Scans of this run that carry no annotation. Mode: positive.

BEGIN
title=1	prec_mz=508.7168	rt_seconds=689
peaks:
169.019   28%
201.078   23%
244.116   22%
256.262   100%
256.305   41%
274.127   22%
284.293   91%
284.332   31%
373.926   24%
441.294   51%
458.495   23%
466.501   23%
469.326   51%
471.339   27%
505.346   23%
506.552   62%
506.794   23%
506.825   23%
END

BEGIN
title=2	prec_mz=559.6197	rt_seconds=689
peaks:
190.898   19%
226.953   35%
244.051   18%
252.999   20%
253.072   19%
275.195   24%
330.833   17%
336.922   18%
352.893   19%
362.919   19%
375.389   17%
415.241   18%
425.266   18%
440.947   18%
496.327   19%
513.375   17%
515.331   18%
557.451   100%
END

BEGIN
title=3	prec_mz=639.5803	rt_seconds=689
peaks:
129.990   68%
226.945   94%
228.957   63%
240.906   68%
255.232   57%
271.147   59%
283.259   100%
301.104   64%
325.330   61%
359.229   61%
433.405   59%
467.369   62%
569.316   69%
569.537   59%
571.327   78%
575.374   57%
620.673   61%
635.517   67%
END

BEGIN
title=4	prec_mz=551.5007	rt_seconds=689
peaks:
200.960   24%
205.218   23%
226.950   35%
265.972   28%
287.145   25%
338.374   23%
355.220   27%
399.750   23%
461.290   30%
465.274   24%
481.266   45%
482.266   31%
508.545   100%
509.549   91%
511.549   27%
547.918   23%
549.370   36%
549.437   24%
END

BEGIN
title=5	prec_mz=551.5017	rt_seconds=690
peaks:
155.071   19%
158.956   17%
199.102   19%
204.091   18%
215.091   22%
226.215   17%
256.275   20%
271.147   19%
276.120   18%
299.349   20%
333.218   24%
362.256   17%
465.255   24%
472.917   18%
481.263   27%
508.542   100%
509.541   69%
509.692   17%
END

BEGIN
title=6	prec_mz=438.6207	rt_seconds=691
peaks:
172.126   40%
173.075   51%
209.030   41%
212.229   46%
214.208   39%
214.248   43%
226.948   44%
243.299   46%
252.028   44%
277.061   71%
284.297   43%
284.746   40%
301.004   42%
304.973   39%
371.165   48%
372.964   40%
385.229   53%
395.247   100%
END

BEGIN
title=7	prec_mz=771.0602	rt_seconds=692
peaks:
158.960   25%
194.084   9%
226.952   100%
247.128   9%
337.171   9%
362.925   28%
375.319   9%
430.909   33%
443.338   9%
498.904   16%
503.855   10%
537.906   13%
566.887   32%
634.867   12%
725.159   9%
734.776   9%
767.570   10%
768.598   14%
END

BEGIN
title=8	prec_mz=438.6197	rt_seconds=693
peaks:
129.986   46%
137.055   41%
149.020   48%
165.013   50%
183.042   39%
186.222   41%
187.227   44%
227.192   46%
240.265   46%
242.291   42%
243.280   56%
243.955   39%
254.760   41%
329.164   40%
362.963   50%
371.157   100%
382.689   57%
406.226   48%
END

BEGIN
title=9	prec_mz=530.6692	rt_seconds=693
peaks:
158.964   26%
226.951   100%
250.182   28%
294.943   38%
303.139   24%
310.345   24%
350.275   31%
362.926   26%
365.964   25%
394.202   23%
403.160   22%
403.336   23%
456.327   22%
467.251   24%
497.283   29%
513.190   22%
528.302   33%
528.545   37%
END

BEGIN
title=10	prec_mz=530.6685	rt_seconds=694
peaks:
158.964   29%
212.193   35%
226.951   100%
227.956   53%
256.963   39%
261.152   36%
280.261   29%
290.136   35%
331.179   29%
362.925   45%
441.185   30%
500.814   34%
527.285   31%
527.594   29%
527.676   30%
528.299   28%
528.401   34%
528.542   42%
END

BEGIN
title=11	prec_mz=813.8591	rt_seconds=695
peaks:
150.127   32%
199.042   35%
221.004   32%
226.951   100%
257.164   33%
271.113   33%
293.272   34%
294.944   38%
298.918   56%
300.948   35%
339.267   36%
388.846   32%
430.924   52%
462.264   37%
527.452   33%
749.373   33%
810.559   49%
811.743   40%
END

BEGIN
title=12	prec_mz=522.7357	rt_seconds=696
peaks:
141.166   24%
252.880   29%
270.317   54%
271.315   38%
284.338   30%
308.158   24%
309.214   28%
315.965   36%
388.857   23%
389.868   23%
402.374   22%
436.498   23%
455.318   21%
485.301   23%
519.429   31%
520.314   23%
520.429   40%
520.572   100%
END

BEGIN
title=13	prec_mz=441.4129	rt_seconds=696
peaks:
126.160   12%
203.124   13%
206.081   13%
242.280   13%
249.072   12%
299.134   12%
331.142   13%
371.174   16%
399.191   14%
405.220   18%
438.387   13%
438.451   15%
438.503   100%
438.980   14%
439.175   12%
439.238   25%
439.292   15%
439.495   84%
END

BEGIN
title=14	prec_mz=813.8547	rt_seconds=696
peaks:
115.054   88%
197.982   60%
226.952   100%
239.030   82%
265.964   61%
277.207   61%
401.924   83%
430.945   92%
505.322   70%
522.186   79%
526.455   69%
529.449   71%
559.444   65%
605.898   83%
661.529   68%
788.172   69%
810.632   83%
811.601   61%
END

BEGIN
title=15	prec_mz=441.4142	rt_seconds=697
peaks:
151.089   16%
181.119   12%
187.064   16%
189.015   13%
275.112   15%
305.137   15%
356.419   18%
371.168   16%
377.077   17%
394.861   15%
399.258   13%
409.376   13%
410.214   17%
423.440   15%
438.226   29%
438.500   100%
439.237   14%
439.504   76%
END

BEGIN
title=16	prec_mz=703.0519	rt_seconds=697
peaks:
129.995   9%
158.964   25%
166.168   10%
226.951   100%
231.026   9%
252.873   8%
258.210   9%
265.965   12%
294.941   17%
343.231   16%
362.928   12%
421.820   9%
430.913   66%
432.920   19%
435.322   9%
566.884   23%
701.384   10%
701.512   18%
END

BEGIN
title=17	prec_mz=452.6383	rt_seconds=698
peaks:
105.075   58%
158.968   92%
177.109   89%
182.122   88%
216.919   62%
227.258   78%
229.242   62%
242.286   57%
243.933   60%
254.276   63%
317.919   100%
329.063   60%
385.177   69%
393.197   58%
400.949   63%
413.263   92%
450.210   74%
450.272   60%
END

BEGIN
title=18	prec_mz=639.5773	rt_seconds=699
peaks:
131.166   53%
158.971   58%
226.952   63%
265.957   70%
268.954   57%
362.916   80%
363.935   58%
380.384   70%
425.277   58%
430.908   58%
497.367   54%
507.128   59%
569.336   100%
571.323   97%
592.381   58%
636.862   58%
637.392   60%
637.524   68%
END

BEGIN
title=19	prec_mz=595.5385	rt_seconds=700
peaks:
158.965   65%
171.062   50%
226.246   27%
226.949   100%
262.256   28%
282.313   40%
335.283   29%
362.923   58%
459.892   27%
463.758   30%
525.285   41%
526.301   31%
529.377   34%
538.586   37%
556.318   32%
592.479   29%
592.589   28%
592.905   30%
END

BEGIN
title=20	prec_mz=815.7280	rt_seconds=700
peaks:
226.950   23%
243.944   21%
252.878   11%
429.007   15%
470.401   12%
473.942   11%
486.965   13%
509.588   12%
517.374   11%
539.446   12%
540.904   12%
562.370   12%
582.852   13%
609.846   11%
643.387   12%
678.361   11%
798.795   12%
813.638   100%
END

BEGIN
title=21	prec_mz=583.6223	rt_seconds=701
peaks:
158.964   58%
166.091   54%
226.956   100%
244.945   37%
270.982   45%
303.126   41%
327.240   37%
346.298   37%
362.927   85%
380.920   47%
536.602   44%
537.556   38%
541.441   52%
552.340   47%
580.353   77%
580.632   50%
581.370   90%
581.636   80%
END

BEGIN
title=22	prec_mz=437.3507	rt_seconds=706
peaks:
90.976   100%
149.023   76%
149.096   87%
173.124   94%
184.887   81%
185.895   80%
226.958   81%
255.289   80%
272.120   78%
282.320   87%
283.173   81%
287.151   83%
301.165   78%
367.085   85%
371.177   74%
406.714   81%
434.296   78%
435.219   87%
END

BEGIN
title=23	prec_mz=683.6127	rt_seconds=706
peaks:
158.957   18%
226.959   20%
228.124   21%
242.185   20%
333.276   19%
362.921   37%
384.721   20%
574.839   21%
613.320   26%
614.337   26%
615.323   20%
635.560   18%
645.925   18%
666.573   19%
681.391   28%
681.435   32%
681.560   100%
681.771   25%
END

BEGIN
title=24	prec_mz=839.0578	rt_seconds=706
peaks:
158.963   14%
165.137   10%
173.087   10%
226.951   100%
271.130   10%
362.926   28%
422.346   10%
430.912   18%
469.928   10%
479.199   9%
566.889   27%
598.530   10%
634.875   16%
674.967   9%
702.863   24%
703.866   11%
703.929   8%
772.534   10%
END

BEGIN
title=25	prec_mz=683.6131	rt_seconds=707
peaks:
158.960   35%
173.153   20%
226.953   42%
229.199   24%
274.199   20%
330.265   20%
354.381   21%
379.925   22%
411.956   22%
430.908   31%
459.425   20%
545.993   20%
555.411   20%
649.887   21%
669.583   21%
679.551   21%
681.389   20%
681.565   100%
END

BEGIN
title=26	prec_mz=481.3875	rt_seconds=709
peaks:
122.115   29%
158.967   32%
161.104   35%
188.977   24%
221.140   28%
226.250   26%
240.880   24%
256.269   33%
256.294   28%
265.012   28%
335.215   25%
436.305   30%
441.295   100%
442.298   25%
446.786   36%
478.296   30%
478.798   35%
479.191   27%
END

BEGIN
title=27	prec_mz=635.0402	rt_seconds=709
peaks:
130.989   13%
158.962   48%
162.014   18%
206.122   13%
226.949   96%
311.378   16%
349.271   13%
362.927   99%
363.931   18%
430.911   100%
434.951   13%
498.903   24%
566.879   18%
567.896   15%
569.317   20%
570.316   19%
633.410   17%
633.447   15%
END

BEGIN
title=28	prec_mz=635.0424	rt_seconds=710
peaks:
122.100   11%
158.962   57%
226.953   100%
227.958   16%
235.103   11%
247.212   12%
265.960   12%
294.942   12%
320.872   13%
349.275   11%
362.928   89%
363.930   12%
402.934   11%
430.913   81%
431.907   16%
569.318   13%
633.473   17%
633.526   15%
END

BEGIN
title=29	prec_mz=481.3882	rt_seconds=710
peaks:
146.982   28%
199.087   25%
217.120   23%
243.944   26%
248.129   25%
254.277   27%
259.306   25%
283.246   22%
345.067   37%
375.115   23%
441.299   100%
442.310   71%
443.289   20%
464.498   25%
478.297   29%
479.303   23%
479.356   29%
479.817   24%
END

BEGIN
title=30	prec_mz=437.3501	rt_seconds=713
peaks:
149.101   59%
156.984   77%
184.883   45%
188.986   51%
201.089   68%
237.055   64%
252.880   99%
320.861   62%
321.868   71%
335.176   55%
357.137   65%
369.163   55%
419.229   54%
434.282   59%
434.318   51%
435.206   46%
435.236   100%
435.295   48%
END

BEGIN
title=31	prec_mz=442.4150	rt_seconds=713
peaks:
124.120   84%
135.005   63%
156.984   100%
186.886   64%
209.041   67%
217.104   63%
275.103   78%
275.129   76%
286.310   64%
315.162   61%
338.276   72%
375.679   70%
378.190   73%
396.413   75%
398.984   78%
399.227   70%
399.262   61%
439.514   94%
END

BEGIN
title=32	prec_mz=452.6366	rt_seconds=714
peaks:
184.122   52%
209.044   48%
229.274   52%
239.152   44%
242.282   48%
254.283   51%
256.987   44%
285.113   48%
287.038   49%
365.160   58%
382.412   48%
385.127   61%
387.220   49%
436.103   44%
449.441   50%
449.884   46%
450.237   49%
451.130   100%
END

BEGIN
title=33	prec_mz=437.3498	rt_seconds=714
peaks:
121.082   53%
129.989   100%
149.060   50%
158.967   45%
164.075   57%
226.951   56%
265.966   57%
322.140   51%
331.188   47%
347.034   55%
358.974   48%
362.943   58%
367.380   55%
368.983   47%
372.166   80%
402.261   52%
435.290   56%
435.339   92%
END

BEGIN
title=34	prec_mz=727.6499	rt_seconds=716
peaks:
200.953   10%
207.100   11%
226.951   29%
265.976   10%
267.278   14%
336.926   10%
349.197   11%
421.884   10%
441.967   13%
646.351   11%
657.369   14%
685.438   40%
686.446   38%
723.480   10%
725.274   14%
725.492   19%
725.588   100%
725.657   21%
END

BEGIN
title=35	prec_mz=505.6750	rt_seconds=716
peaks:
155.068   48%
158.960   34%
163.004   41%
174.938   32%
226.952   48%
234.184   32%
256.304   56%
343.163   33%
373.245   31%
388.854   44%
395.766   32%
412.214   36%
419.155   32%
437.236   100%
459.222   51%
489.908   31%
503.283   50%
503.499   48%
END

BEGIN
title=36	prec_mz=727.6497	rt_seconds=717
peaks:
90.997   13%
122.096   13%
158.964   19%
269.962   13%
270.980   18%
274.134   13%
317.182   17%
320.874   13%
357.208   13%
434.944   13%
454.310   16%
495.261   16%
504.970   17%
685.442   43%
686.430   32%
687.456   26%
725.303   15%
725.591   100%
END

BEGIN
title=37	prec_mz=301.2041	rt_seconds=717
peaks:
119.940   55%
152.955   54%
165.015   62%
167.081   47%
232.989   35%
247.864   50%
258.277   62%
258.299   70%
258.757   53%
281.239   53%
285.170   58%
299.109   64%
299.184   54%
299.215   51%
299.357   58%
301.206   100%
END

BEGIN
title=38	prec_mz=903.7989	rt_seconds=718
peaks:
158.965   21%
171.068   11%
226.950   100%
227.959   12%
362.933   19%
375.321   11%
377.289   12%
420.883   11%
430.914   23%
431.019   12%
460.236   11%
537.910   13%
571.883   11%
634.875   29%
673.879   11%
683.449   11%
702.867   31%
770.841   26%
END

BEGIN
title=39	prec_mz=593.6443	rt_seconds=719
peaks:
129.989   62%
155.065   60%
162.943   52%
226.259   63%
266.193   56%
313.168   56%
315.190   91%
317.202   86%
456.857   62%
525.284   100%
526.286   60%
538.581   70%
547.314   64%
553.490   58%
590.589   85%
590.623   77%
591.359   67%
591.499   57%
END

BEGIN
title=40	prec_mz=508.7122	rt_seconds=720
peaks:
156.078   30%
229.244   29%
242.288   29%
253.214   29%
254.304   30%
256.261   51%
256.296   27%
265.956   34%
287.141   47%
306.890   44%
391.199   32%
437.235   49%
439.140   32%
467.378   34%
505.546   100%
506.248   30%
506.544   57%
507.195   51%
END

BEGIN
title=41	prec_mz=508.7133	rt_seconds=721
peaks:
156.073   36%
171.065   34%
207.178   33%
254.281   88%
255.286   34%
304.975   32%
372.957   34%
389.356   37%
423.468   33%
429.401   35%
438.243   41%
439.150   49%
441.290   32%
451.814   35%
503.504   33%
505.538   100%
506.557   51%
507.212   42%
END

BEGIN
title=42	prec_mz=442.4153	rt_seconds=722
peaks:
158.970   54%
189.172   70%
217.097   59%
226.954   56%
245.258   59%
259.096   77%
265.959   60%
275.108   100%
315.101   50%
316.147   56%
363.853   63%
373.184   61%
404.991   71%
406.225   83%
439.240   56%
439.361   54%
439.509   67%
440.248   50%
END

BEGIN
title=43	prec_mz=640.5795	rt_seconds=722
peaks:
133.099   55%
193.117   59%
213.108   69%
217.094   57%
218.092   55%
226.952   89%
297.905   55%
363.219   66%
404.955   58%
498.902   57%
569.321   64%
615.719   54%
616.697   68%
637.360   62%
637.451   59%
637.534   100%
638.527   62%
638.608   77%
END

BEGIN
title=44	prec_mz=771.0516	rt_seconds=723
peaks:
108.076   9%
122.093   14%
226.952   100%
281.185   11%
294.939   9%
295.191   11%
311.308   10%
362.925   25%
425.308   8%
430.913   35%
431.921   10%
433.293   9%
437.116   10%
498.899   42%
500.909   8%
566.895   34%
634.865   15%
707.149   8%
END

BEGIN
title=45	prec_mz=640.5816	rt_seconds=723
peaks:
129.996   43%
179.070   42%
199.099   68%
226.956   47%
287.139   41%
352.817   40%
363.212   71%
368.356   49%
467.297   48%
554.332   44%
569.321   73%
575.401   40%
637.400   40%
637.532   100%
638.528   77%
638.563   59%
638.609   42%
638.682   50%
END

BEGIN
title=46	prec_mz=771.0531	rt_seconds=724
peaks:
158.964   10%
226.951   100%
265.961   18%
362.929   13%
430.916   22%
451.256   8%
498.902   15%
566.887   19%
634.872   23%
636.870   8%
702.859   13%
703.882   7%
767.468   8%
767.568   9%
767.629   6%
768.455   11%
768.667   8%
769.429   7%
END

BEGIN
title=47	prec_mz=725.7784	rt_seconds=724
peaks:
184.892   37%
226.946   70%
253.002   30%
265.962   50%
320.880   30%
471.309   32%
481.882   30%
519.863   30%
553.358   29%
592.808   30%
657.377   35%
685.439   100%
686.442   59%
722.516   43%
723.519   47%
723.565   48%
723.598   35%
725.769   46%
END

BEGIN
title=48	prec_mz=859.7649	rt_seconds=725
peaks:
226.951   100%
227.959   43%
248.108   41%
261.156   38%
269.962   32%
285.919   33%
320.335   32%
323.176   33%
382.263   58%
427.308   32%
473.957   36%
494.560   47%
545.815   32%
558.862   32%
583.898   32%
665.828   45%
855.586   35%
857.492   36%
END

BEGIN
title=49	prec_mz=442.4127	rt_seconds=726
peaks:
145.104   59%
153.087   59%
153.136   67%
178.086   59%
186.176   53%
259.118   53%
268.203   62%
304.975   100%
329.188   58%
338.140   56%
343.318   52%
376.265   56%
384.402   52%
397.426   53%
398.423   70%
399.201   53%
414.370   56%
440.526   75%
END

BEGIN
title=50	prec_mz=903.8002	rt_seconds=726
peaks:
158.965   17%
226.915   15%
226.953   100%
227.956   19%
274.067   14%
294.940   17%
301.214   17%
362.923   67%
430.916   26%
498.899   16%
499.893   17%
566.884   13%
634.865   22%
702.863   26%
703.855   14%
770.855   24%
771.483   16%
899.953   16%
END

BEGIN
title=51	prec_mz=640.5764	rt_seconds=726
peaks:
206.128   33%
284.256   33%
311.298   55%
322.347   31%
347.170   32%
361.246   33%
426.885   32%
553.297   33%
569.299   31%
570.320   37%
576.375   40%
636.419   34%
637.528   56%
637.607   41%
638.096   37%
638.433   34%
638.537   100%
640.584   46%
END

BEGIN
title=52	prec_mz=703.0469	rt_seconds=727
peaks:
158.964   37%
184.892   10%
207.097   10%
226.951   100%
294.941   23%
301.203   11%
362.930   42%
430.914   82%
431.908   27%
494.580   14%
498.901   25%
563.825   15%
566.885   32%
569.309   14%
655.564   11%
699.436   17%
700.526   11%
701.405   25%
END

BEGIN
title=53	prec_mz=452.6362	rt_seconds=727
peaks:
119.996   56%
182.898   73%
206.934   61%
257.056   68%
266.189   84%
287.144   73%
294.979   73%
303.120   66%
318.994   65%
385.158   73%
385.213   71%
387.227   58%
393.205   60%
413.264   100%
413.467   66%
415.139   69%
449.234   68%
450.222   89%
END

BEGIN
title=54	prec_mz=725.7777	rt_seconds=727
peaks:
119.084   26%
173.080   19%
207.074   14%
207.105   14%
226.953   39%
252.872   14%
299.283   14%
464.234   15%
643.924   18%
657.365   17%
662.543   14%
685.434   100%
686.430   39%
687.445   24%
722.493   24%
722.518   26%
723.404   26%
724.073   15%
END

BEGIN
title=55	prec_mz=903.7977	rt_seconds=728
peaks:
158.962   24%
218.138   10%
226.951   100%
228.951   9%
265.965   10%
283.258   10%
362.921   29%
383.871   11%
498.909   13%
566.892   22%
634.867   27%
635.916   15%
702.866   21%
703.890   11%
770.850   26%
838.836   14%
841.841   9%
902.159   10%
END

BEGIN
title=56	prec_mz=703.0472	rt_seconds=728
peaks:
123.093   10%
158.964   30%
226.951   100%
227.954   11%
294.941   11%
307.956   8%
320.857   8%
362.931   36%
430.911   96%
431.912   11%
432.916   10%
447.310   8%
495.280   8%
498.897   32%
502.930   8%
566.880   19%
699.463   18%
701.530   14%
END

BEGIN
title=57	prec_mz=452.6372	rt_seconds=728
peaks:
152.157   63%
228.235   85%
229.228   70%
242.283   70%
249.132   70%
254.277   68%
270.314   68%
281.183   66%
297.138   80%
315.142   68%
371.155   66%
391.190   75%
406.227   71%
413.268   81%
421.355   66%
436.482   70%
441.464   64%
450.217   100%
END

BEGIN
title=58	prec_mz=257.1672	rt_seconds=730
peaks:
129.992   100%
185.047   79%
213.164   96%
255.150   79%
END

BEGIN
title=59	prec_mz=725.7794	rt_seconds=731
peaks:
83.043   19%
129.990   18%
212.117   19%
226.947   32%
227.958   17%
272.195   19%
311.298   18%
430.911   29%
473.387   18%
572.797   18%
611.408   18%
641.838   19%
657.361   32%
685.436   100%
685.502   20%
686.446   21%
722.509   33%
723.485   21%
END

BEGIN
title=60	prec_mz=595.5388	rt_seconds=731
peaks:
190.089   34%
226.948   54%
227.250   40%
243.127   34%
254.281   42%
265.957   34%
294.937   38%
315.198   37%
431.938   34%
456.844   56%
476.943   39%
493.550   41%
506.563   35%
525.288   62%
525.297   100%
526.278   49%
539.648   42%
593.299   40%
END

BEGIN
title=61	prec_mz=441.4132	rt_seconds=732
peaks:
144.139   49%
187.191   39%
203.052   36%
226.966   37%
259.122   37%
303.890   45%
371.163   36%
375.293   40%
397.348   37%
397.425   43%
398.419   41%
406.213   40%
438.240   55%
438.466   41%
438.505   99%
439.237   46%
439.281   48%
439.474   100%
END

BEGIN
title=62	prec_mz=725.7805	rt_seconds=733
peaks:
122.097   27%
217.116   23%
226.950   45%
237.232   23%
252.876   29%
383.155   29%
395.161   24%
405.961   26%
430.916   32%
469.364   27%
483.351   29%
525.829   24%
657.383   31%
685.443   100%
686.424   70%
701.816   24%
705.775   28%
722.535   31%
END

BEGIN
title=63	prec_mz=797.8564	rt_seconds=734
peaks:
107.985   32%
129.987   32%
158.964   68%
226.951   70%
256.964   30%
257.098   30%
272.988   29%
293.287   28%
315.228   28%
362.923   28%
391.141   37%
417.316   30%
419.253   33%
430.912   84%
498.902   39%
662.281   32%
727.470   65%
795.635   100%
END

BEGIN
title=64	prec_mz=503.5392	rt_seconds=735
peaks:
133.044   37%
192.785   37%
226.950   70%
227.953   37%
254.285   66%
256.296   43%
327.173   37%
353.226   44%
364.068   37%
407.207   75%
437.236   100%
458.367   46%
488.983   40%
500.472   47%
501.370   58%
501.451   52%
501.460   44%
501.518   79%
END

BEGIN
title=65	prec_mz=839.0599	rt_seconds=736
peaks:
158.964   22%
226.949   100%
227.952   10%
228.957   12%
294.941   17%
362.926   11%
401.954   10%
430.913   22%
430.972   10%
431.927   15%
498.891   11%
522.601   11%
566.894   39%
634.870   18%
702.871   16%
771.479   14%
772.485   13%
828.805   9%
END

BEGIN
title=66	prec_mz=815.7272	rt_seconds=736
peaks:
129.992   25%
158.965   59%
167.057   31%
226.952   76%
312.302   29%
362.940   28%
402.939   35%
410.938   26%
411.091   23%
430.910   46%
494.568   25%
498.894   55%
566.910   27%
617.422   29%
680.987   24%
752.487   23%
813.508   23%
813.644   100%
END

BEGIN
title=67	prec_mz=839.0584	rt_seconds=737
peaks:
158.967   10%
173.080   11%
226.951   100%
265.962   22%
362.932   24%
430.918   11%
431.913   11%
498.904   25%
538.920   13%
566.890   29%
567.888   14%
634.896   13%
699.534   9%
702.871   23%
771.499   12%
772.496   16%
790.603   9%
836.729   10%
END

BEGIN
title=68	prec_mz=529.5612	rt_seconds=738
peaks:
47.967   17%
188.106   16%
200.874   17%
226.951   100%
265.958   15%
325.062   30%
366.376   17%
444.245   17%
447.737   17%
484.484   16%
509.490   18%
523.840   15%
525.604   17%
526.297   31%
526.352   20%
527.314   17%
527.395   15%
527.430   22%
END

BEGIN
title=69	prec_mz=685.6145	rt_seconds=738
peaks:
165.132   7%
217.135   7%
226.946   10%
272.153   7%
282.059   6%
283.263   6%
288.113   6%
360.025   9%
508.920   7%
566.891   9%
614.342   6%
614.386   7%
621.402   7%
681.576   8%
682.571   34%
683.433   100%
683.522   10%
683.573   16%
END

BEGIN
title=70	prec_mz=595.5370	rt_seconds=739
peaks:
157.133   23%
158.965   30%
226.951   74%
283.267   23%
315.192   60%
362.919   30%
362.949   24%
434.345   25%
453.240   25%
525.283   59%
526.284   25%
529.430   83%
530.421   27%
540.598   25%
561.051   25%
593.323   31%
593.493   100%
593.661   27%
END

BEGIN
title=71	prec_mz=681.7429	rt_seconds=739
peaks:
134.097   42%
173.079   65%
200.080   52%
226.947   70%
294.938   49%
300.961   49%
341.022   43%
359.033   71%
366.902   43%
407.099   43%
460.939   43%
495.279   100%
608.374   53%
613.327   93%
614.338   42%
663.458   55%
678.568   44%
679.373   40%
END

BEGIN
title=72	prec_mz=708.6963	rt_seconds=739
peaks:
158.963   10%
226.950   10%
265.959   11%
439.201   23%
439.265   11%
495.264   100%
496.272   34%
498.266   10%
551.334   57%
552.336   13%
553.339   18%
607.379   14%
639.409   13%
649.571   10%
663.455   38%
664.454   22%
665.444   16%
706.503   12%
END

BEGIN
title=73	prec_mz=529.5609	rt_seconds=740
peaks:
158.963   41%
169.085   32%
226.950   100%
228.059   35%
237.232   37%
254.225   35%
271.088   28%
356.298   35%
488.764   30%
499.321   29%
507.530   32%
526.292   47%
526.616   34%
526.834   35%
527.374   34%
527.495   33%
527.551   61%
529.557   32%
END

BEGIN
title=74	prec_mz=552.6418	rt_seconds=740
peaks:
106.946   22%
109.101   21%
133.086   22%
135.002   25%
227.164   21%
255.944   21%
270.980   22%
275.106   23%
298.350   32%
311.979   23%
352.900   32%
362.924   21%
465.243   47%
481.253   33%
483.264   30%
549.229   23%
550.435   27%
550.623   100%
END

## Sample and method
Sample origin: Cyanobacteria
MS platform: maXis
Preparation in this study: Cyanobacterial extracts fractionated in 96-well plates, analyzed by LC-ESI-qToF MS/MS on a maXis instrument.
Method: LC-ESI-qToF MS/MS, maXis
Data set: Cyanobacteria
Accession: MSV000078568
